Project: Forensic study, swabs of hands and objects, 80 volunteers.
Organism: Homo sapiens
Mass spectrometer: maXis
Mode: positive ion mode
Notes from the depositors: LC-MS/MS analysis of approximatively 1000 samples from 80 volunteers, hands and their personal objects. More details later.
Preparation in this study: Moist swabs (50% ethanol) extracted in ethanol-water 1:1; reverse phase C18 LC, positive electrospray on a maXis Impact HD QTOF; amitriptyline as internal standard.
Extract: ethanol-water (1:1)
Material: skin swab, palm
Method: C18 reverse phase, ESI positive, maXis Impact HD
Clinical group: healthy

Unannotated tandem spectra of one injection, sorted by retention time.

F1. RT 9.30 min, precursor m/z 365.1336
365.1319 999
336.2007 517
208.9738 370
189.0852 747
158.9590 363
145.0971 454
143.9524 419
125.0926 475
90.9759 845
89.0654 447

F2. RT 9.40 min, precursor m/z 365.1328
365.1303 999
363.1796 382
347.1731 175
337.2262 171
314.3875 163
229.0441 183
226.9559 243
190.8994 203
168.0352 219
121.1009 175

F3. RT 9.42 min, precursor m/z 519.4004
519.3975 999
517.3754 222
516.2865 254
497.9468 258
431.2499 247
392.8847 229
264.1655 304
263.1622 913
125.0925 229
90.9759 222

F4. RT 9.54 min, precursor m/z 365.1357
365.1352 999
363.2342 190
363.1889 207
349.1574 200
348.3184 228
279.9951 259
237.0706 204
226.9489 228
173.0714 214
135.1152 214

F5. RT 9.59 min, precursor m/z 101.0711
101.0712 999
90.1249 184

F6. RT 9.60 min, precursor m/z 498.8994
497.3776 524
496.3832 491
496.2548 639
495.5606 532
388.8650 598
362.9117 500
229.1886 483
226.9509 999
101.0727 532
97.0918 491

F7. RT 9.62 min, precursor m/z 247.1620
205.0014 361
204.9701 251
204.1371 354
199.9932 503
166.1182 316
165.1128 619
151.1012 284
124.0849 999
120.9827 348
107.0561 412

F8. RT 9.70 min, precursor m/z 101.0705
101.0709 999
100.5057 421

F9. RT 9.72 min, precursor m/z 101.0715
101.0705 999
80.8074 315

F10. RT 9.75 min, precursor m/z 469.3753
469.3800 999
467.5365 597
466.5338 760
426.2215 283
268.1033 244
243.1112 318
147.1063 263
117.0578 259
116.0556 273
113.8560 298

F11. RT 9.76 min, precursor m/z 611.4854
611.4819 999
608.4100 142
607.9119 149
495.4091 142
465.3326 117
331.2021 135
283.2611 138
244.1689 117
214.1729 106
117.0877 108

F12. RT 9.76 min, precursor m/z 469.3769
469.3792 999
467.5316 382
466.5299 659
460.8537 246
379.3162 238
287.1678 222
227.0717 172
173.1290 183
172.1122 187
104.9718 246

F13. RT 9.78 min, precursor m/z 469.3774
469.3827 999
467.5357 729
466.5285 416
466.3795 361
307.1337 250
287.1766 262
267.1013 278
242.2747 242
172.1155 345
101.0987 242

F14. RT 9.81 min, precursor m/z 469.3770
469.3781 999
467.5396 674
466.5422 857
465.7957 180
310.0424 142
265.9718 148
253.8710 140
248.1485 142
212.1528 193
116.0489 166

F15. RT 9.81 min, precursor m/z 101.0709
101.0699 999
98.5091 763
90.8434 278

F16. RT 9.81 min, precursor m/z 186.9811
165.9851 621
163.9544 705
145.9562 505
141.9940 589
131.9635 463
121.9665 589
120.9696 557
119.9766 999
118.9687 957
117.9680 736

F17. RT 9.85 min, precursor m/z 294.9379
251.1570 226
229.0887 222
227.9618 313
226.9476 999
213.1670 230
190.1745 285
159.9730 270
158.9632 820
120.0485 238
90.9772 682

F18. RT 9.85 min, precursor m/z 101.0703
101.0731 999
80.5215 112
79.8345 140

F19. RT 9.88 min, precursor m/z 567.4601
567.4620 999
565.8987 112
434.2601 105
430.9078 138
362.9283 151
249.1353 101
226.9523 313
175.0117 99
158.9582 265
120.9803 105

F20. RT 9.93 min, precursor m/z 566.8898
549.0737 216
534.8757 229
432.9135 366
430.9113 827
362.9263 585
310.1508 258
294.9462 369
226.9505 999
158.9617 703
90.9748 325

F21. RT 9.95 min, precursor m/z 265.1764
252.2012 612
250.9464 711
249.1914 585
223.1317 612
219.0164 522
207.1208 999
206.1361 558
199.9834 657
183.0710 585
166.1131 540

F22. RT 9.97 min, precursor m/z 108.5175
107.0168 182
100.0160 238
98.0128 545
97.9533 167
97.0269 170
96.0120 386
89.0034 165
87.0038 999
77.9997 219
74.9370 167

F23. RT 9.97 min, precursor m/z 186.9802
181.9743 631
181.9494 456
163.9606 451
145.9530 596
145.9305 503
143.9961 476
129.9692 655
121.9743 380
119.9743 999
116.9488 376

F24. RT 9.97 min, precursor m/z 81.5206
80.0193 136
79.1026 46
79.0176 999
75.0902 50

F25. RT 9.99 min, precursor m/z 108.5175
105.0193 758
105.0051 404
98.0104 432
97.9474 348
97.0139 836
90.9001 286
89.0147 359
87.0036 999
86.0047 399
76.1031 258

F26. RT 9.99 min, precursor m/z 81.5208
80.0158 278
79.5701 78
79.5187 317
79.4690 63
79.3132 54
79.0184 999

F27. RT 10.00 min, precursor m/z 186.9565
182.9520 375
181.9762 491
181.9503 856
163.9622 464
163.9390 441
153.9576 579
129.9691 530
119.9762 999
116.9467 640
114.9731 364

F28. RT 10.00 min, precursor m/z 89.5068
88.0030 58
87.0045 999
82.9974 67
80.0176 81
79.0184 492
77.9939 139
